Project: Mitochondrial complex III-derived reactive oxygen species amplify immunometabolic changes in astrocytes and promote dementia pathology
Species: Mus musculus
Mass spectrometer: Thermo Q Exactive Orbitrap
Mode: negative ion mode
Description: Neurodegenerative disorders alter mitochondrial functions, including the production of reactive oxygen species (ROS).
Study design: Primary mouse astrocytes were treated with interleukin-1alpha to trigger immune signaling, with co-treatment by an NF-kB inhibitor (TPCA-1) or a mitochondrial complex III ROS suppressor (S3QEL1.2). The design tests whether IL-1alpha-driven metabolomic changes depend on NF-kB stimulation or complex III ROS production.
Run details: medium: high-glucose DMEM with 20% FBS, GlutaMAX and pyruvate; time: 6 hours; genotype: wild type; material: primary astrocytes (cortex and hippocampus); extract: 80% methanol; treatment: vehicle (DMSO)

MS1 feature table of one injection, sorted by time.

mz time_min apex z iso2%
197.083 0.84 1.0e5 - -
240.089 0.84 1.0e5 - -
264.100 0.84 9.8e4 - -
226.110 0.84 9.5e4 - -
296.126 0.84 9.4e4 - -
258.099 0.84 9.4e4 - -
278.116 0.84 9.3e4 - -
172.070 0.84 8.8e4 - -
268.095 0.84 8.4e4 - -
260.115 0.84 8.0e4 - -
160.071 0.84 7.9e4 - -
149.072 0.84 7.4e4 - -
205.109 0.84 7.3e4 - -
227.068 0.84 7.1e4 - -
199.098 0.84 6.4e4 - -
129.046 0.84 5.9e4 - -
119.044 0.84 5.4e4 - -
108.040 0.84 4.9e4 - -
146.047 0.86 8.8e4 - -
106.049 0.86 5.1e4 - -
195.067 0.86 4.0e4 - -
106.037 0.86 3.6e4 - -
171.077 0.88 9.4e4 - -
139.062 0.88 9.3e4 - -
125.047 0.88 7.2e4 - -
219.100 0.88 6.7e4 - -
84.020 0.88 3.9e4 - -
123.039 0.88 3.8e4 - -
156.912 0.95 2.1e5 - -
79.030 0.95 1.6e5 - -
112.922 0.95 5.8e4 - -
215.105 0.99 3.2e5 - -
192.089 0.99 2.4e5 - -
176.083 0.99 2.1e5 - -
257.115 0.99 1.5e5 - -
226.084 0.99 1.4e5 - -
245.115 0.99 1.0e5 - -
256.095 0.99 9.0e4 - -
175.099 0.99 7.5e4 - -
202.110 0.99 7.2e4 - -
